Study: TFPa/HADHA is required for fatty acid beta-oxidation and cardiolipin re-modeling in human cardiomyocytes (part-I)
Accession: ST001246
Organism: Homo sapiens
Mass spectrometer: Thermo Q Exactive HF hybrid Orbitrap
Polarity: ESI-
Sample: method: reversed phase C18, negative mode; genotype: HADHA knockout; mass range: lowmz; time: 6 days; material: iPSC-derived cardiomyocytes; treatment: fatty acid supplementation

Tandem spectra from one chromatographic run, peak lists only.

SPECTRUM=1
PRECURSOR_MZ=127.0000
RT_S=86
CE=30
|peak_mz|I(rel)|
|:---|:---|
|73.979|770|
|79.976|971|
|80.103|999|
|80.995|860|
|91.956|857|
|93.990|739|
|106.077|791|
|121.111|939|

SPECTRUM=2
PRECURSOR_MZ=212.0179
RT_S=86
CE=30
|peak_mz|I(rel)|
|:---|:---|
|92.049|291|
|134.027|52|
|136.043|196|
|141.000|293|
|146.097|394|
|148.112|999|
|156.011|221|

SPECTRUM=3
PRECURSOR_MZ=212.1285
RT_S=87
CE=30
|peak_mz|I(rel)|
|:---|:---|
|92.049|301|
|134.027|55|
|136.043|240|
|141.000|300|
|146.096|465|
|148.112|999|
|156.012|224|

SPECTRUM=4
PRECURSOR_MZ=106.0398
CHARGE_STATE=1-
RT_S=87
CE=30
|peak_mz|I(rel)|
|:---|:---|
|80.865|25|
|91.032|30|
|106.040|999|

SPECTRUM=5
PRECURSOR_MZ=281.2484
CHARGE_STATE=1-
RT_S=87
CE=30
|peak_mz|I(rel)|
|:---|:---|
|70.310|13|
|281.249|999|

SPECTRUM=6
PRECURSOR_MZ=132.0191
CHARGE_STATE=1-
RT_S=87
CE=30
|peak_mz|I(rel)|
|:---|:---|
|77.013|999|
|91.029|907|

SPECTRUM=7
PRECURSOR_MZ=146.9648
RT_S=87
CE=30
|peak_mz|I(rel)|
|:---|:---|
|72.112|992|
|85.704|987|
|115.602|999|

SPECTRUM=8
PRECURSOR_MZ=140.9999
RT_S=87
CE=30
|peak_mz|I(rel)|
|:---|:---|
|141.020|999|
|141.046|292|

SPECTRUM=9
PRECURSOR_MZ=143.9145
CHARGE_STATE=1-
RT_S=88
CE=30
|peak_mz|I(rel)|
|:---|:---|
|99.925|999|
|117.045|35|
|143.914|123|

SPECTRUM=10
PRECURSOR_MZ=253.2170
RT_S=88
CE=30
|peak_mz|I(rel)|
|:---|:---|
|85.636|79|
|92.003|81|
|121.661|81|
|217.568|271|
|232.970|93|
|253.217|999|

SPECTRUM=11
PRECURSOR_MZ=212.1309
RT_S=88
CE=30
|peak_mz|I(rel)|
|:---|:---|
|92.049|250|
|134.027|57|
|136.043|188|
|141.001|267|
|146.096|383|
|148.112|999|
|156.011|204|

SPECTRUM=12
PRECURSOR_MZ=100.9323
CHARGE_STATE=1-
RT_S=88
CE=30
|peak_mz|I(rel)|
|:---|:---|
|85.986|13|
|100.932|999|

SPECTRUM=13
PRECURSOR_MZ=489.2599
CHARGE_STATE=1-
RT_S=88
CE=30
|peak_mz|I(rel)|
|:---|:---|
|114.098|6|
|205.160|72|
|219.178|6|
|489.260|999|

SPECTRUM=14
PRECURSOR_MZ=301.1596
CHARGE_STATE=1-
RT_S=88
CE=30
|peak_mz|I(rel)|
|:---|:---|
|286.137|11|
|301.160|999|

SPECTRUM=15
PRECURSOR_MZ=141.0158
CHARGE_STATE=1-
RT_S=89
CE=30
|peak_mz|I(rel)|
|:---|:---|
|72.389|248|
|91.286|241|
|107.342|218|
|124.123|250|
|141.019|999|

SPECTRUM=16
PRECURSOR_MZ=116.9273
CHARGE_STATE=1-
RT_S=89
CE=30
|peak_mz|I(rel)|
|:---|:---|
|90.008|30|
|99.925|223|
|116.927|999|

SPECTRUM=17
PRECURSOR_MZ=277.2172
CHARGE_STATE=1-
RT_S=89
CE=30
|peak_mz|I(rel)|
|:---|:---|
|105.070|18|
|107.991|16|
|116.927|34|
|194.955|21|
|221.257|17|
|277.217|999|

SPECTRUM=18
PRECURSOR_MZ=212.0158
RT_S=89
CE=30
|peak_mz|I(rel)|
|:---|:---|
|92.049|254|
|134.027|52|
|136.042|220|
|141.000|288|
|146.097|472|
|148.112|999|
|156.011|201|

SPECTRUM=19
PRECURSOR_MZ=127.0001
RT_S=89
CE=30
|peak_mz|I(rel)|
|:---|:---|
|73.091|835|
|90.091|999|

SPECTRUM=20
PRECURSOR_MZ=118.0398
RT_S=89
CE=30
|peak_mz|I(rel)|
|:---|:---|
|77.014|97|
|91.029|824|
|100.925|389|
|118.040|999|

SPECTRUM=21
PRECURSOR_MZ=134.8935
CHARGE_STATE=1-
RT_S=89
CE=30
|peak_mz|I(rel)|
|:---|:---|
|99.924|16|
|116.556|16|
|134.894|999|

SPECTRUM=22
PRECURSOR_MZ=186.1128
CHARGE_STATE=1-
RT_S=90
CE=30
|peak_mz|I(rel)|
|:---|:---|
|97.064|25|
|115.919|46|
|125.096|753|
|142.123|33|
|186.113|999|

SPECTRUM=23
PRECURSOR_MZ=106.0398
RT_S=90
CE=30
|peak_mz|I(rel)|
|:---|:---|
|100.777|21|
|106.040|999|

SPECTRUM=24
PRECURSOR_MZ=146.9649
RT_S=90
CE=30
|peak_mz|I(rel)|
|:---|:---|
|102.453|923|
|109.325|999|
|141.145|961|

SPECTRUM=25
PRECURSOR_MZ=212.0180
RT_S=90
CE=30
|peak_mz|I(rel)|
|:---|:---|
|92.049|291|
|134.027|61|
|136.043|241|
|141.000|327|
|146.097|482|
|148.112|999|
|156.011|174|

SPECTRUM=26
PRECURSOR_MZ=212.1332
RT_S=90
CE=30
|peak_mz|I(rel)|
|:---|:---|
|92.049|269|
|134.027|50|
|136.043|208|
|141.001|298|
|146.096|483|
|148.112|999|
|156.012|201|
|212.136|70|

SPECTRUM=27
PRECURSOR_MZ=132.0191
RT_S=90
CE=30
|peak_mz|I(rel)|
|:---|:---|
|77.013|999|
|91.029|840|
|105.045|331|

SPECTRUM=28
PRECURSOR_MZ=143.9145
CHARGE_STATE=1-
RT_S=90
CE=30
|peak_mz|I(rel)|
|:---|:---|
|85.926|29|
|99.925|999|
|143.914|136|

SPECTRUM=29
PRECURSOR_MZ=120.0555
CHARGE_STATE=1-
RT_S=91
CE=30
|peak_mz|I(rel)|
|:---|:---|
|79.029|57|
|101.347|44|
|120.056|999|

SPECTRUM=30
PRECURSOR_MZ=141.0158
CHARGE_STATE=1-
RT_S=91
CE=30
|peak_mz|I(rel)|
|:---|:---|
|75.999|257|
|141.020|999|

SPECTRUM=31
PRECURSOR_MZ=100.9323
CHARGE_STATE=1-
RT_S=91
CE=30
|peak_mz|I(rel)|
|:---|:---|
|89.469|14|
|100.932|999|

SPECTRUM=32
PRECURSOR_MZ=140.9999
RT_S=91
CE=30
|peak_mz|I(rel)|
|:---|:---|
|82.727|922|
|101.817|961|
|107.234|916|
|114.009|971|
|119.722|999|

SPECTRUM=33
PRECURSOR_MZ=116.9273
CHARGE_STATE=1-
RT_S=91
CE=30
|peak_mz|I(rel)|
|:---|:---|
|90.008|19|
|99.925|223|
|116.927|999|

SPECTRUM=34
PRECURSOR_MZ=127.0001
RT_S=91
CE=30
|peak_mz|I(rel)|
|:---|:---|
|71.254|944|
|77.423|999|

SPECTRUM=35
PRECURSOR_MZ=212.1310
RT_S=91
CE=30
|peak_mz|I(rel)|
|:---|:---|
|92.049|276|
|136.043|200|
|141.000|286|
|146.097|438|
|148.112|999|
|156.011|214|

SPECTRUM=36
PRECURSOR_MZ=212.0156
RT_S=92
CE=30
|peak_mz|I(rel)|
|:---|:---|
|92.049|294|
|134.027|58|
|136.043|217|
|141.001|304|
|146.096|461|
|148.112|999|
|156.012|214|
|212.012|67|

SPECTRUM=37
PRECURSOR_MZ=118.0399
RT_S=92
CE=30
|peak_mz|I(rel)|
|:---|:---|
|77.880|85|
|91.029|358|
|100.925|324|
|113.073|87|
|118.040|999|

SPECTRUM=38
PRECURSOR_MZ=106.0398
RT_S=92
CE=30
|peak_mz|I(rel)|
|:---|:---|
|79.029|21|
|91.480|20|
|106.040|999|

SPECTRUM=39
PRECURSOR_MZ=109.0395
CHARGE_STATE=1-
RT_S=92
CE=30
|peak_mz|I(rel)|
|:---|:---|
|74.092|90|
|82.029|134|
|109.040|999|

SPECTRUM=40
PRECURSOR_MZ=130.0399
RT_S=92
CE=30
|peak_mz|I(rel)|
|:---|:---|
|74.365|91|
|89.013|378|
|125.663|91|
|130.040|999|

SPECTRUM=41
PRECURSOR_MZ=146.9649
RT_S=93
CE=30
|peak_mz|I(rel)|
|:---|:---|
|115.426|999|
|129.530|960|

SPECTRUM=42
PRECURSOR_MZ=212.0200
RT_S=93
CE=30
|peak_mz|I(rel)|
|:---|:---|
|92.049|247|
|136.043|223|
|141.000|308|
|146.096|433|
|148.112|999|
|156.012|215|

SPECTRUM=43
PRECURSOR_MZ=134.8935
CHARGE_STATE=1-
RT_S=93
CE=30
|peak_mz|I(rel)|
|:---|:---|
|96.549|12|
|99.925|17|
|134.894|999|

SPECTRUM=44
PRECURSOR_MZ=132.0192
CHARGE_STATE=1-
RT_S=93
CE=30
|peak_mz|I(rel)|
|:---|:---|
|77.013|948|
|91.029|999|

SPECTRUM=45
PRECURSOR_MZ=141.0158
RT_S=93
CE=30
|peak_mz|I(rel)|
|:---|:---|
|73.334|254|
|74.455|230|
|85.338|285|
|112.789|274|
|141.020|999|

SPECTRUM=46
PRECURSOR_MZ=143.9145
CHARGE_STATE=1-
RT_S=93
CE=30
|peak_mz|I(rel)|
|:---|:---|
|99.924|999|
|110.893|31|
|117.128|34|
|143.914|130|

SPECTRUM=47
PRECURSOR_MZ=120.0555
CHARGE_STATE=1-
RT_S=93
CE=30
|peak_mz|I(rel)|
|:---|:---|
|97.493|54|
|102.546|54|
|120.056|999|

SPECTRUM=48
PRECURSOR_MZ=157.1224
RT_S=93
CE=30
|peak_mz|I(rel)|
|:---|:---|
|74.961|14|
|89.013|25|
|91.029|18|
|93.053|13|
|98.938|193|
|113.925|584|
|114.933|46|
|116.024|16|
|130.040|48|
|157.122|999|

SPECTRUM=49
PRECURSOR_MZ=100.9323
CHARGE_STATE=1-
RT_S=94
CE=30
|peak_mz|I(rel)|
|:---|:---|
|78.741|14|
|100.932|999|

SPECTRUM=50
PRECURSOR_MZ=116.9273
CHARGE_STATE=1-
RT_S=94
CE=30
|peak_mz|I(rel)|
|:---|:---|
|90.008|21|
|99.925|216|
|116.927|999|

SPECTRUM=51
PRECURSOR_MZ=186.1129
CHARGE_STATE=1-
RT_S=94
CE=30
|peak_mz|I(rel)|
|:---|:---|
|97.064|21|
|100.932|19|
|115.919|60|
|125.096|683|
|142.123|54|
|186.113|999|
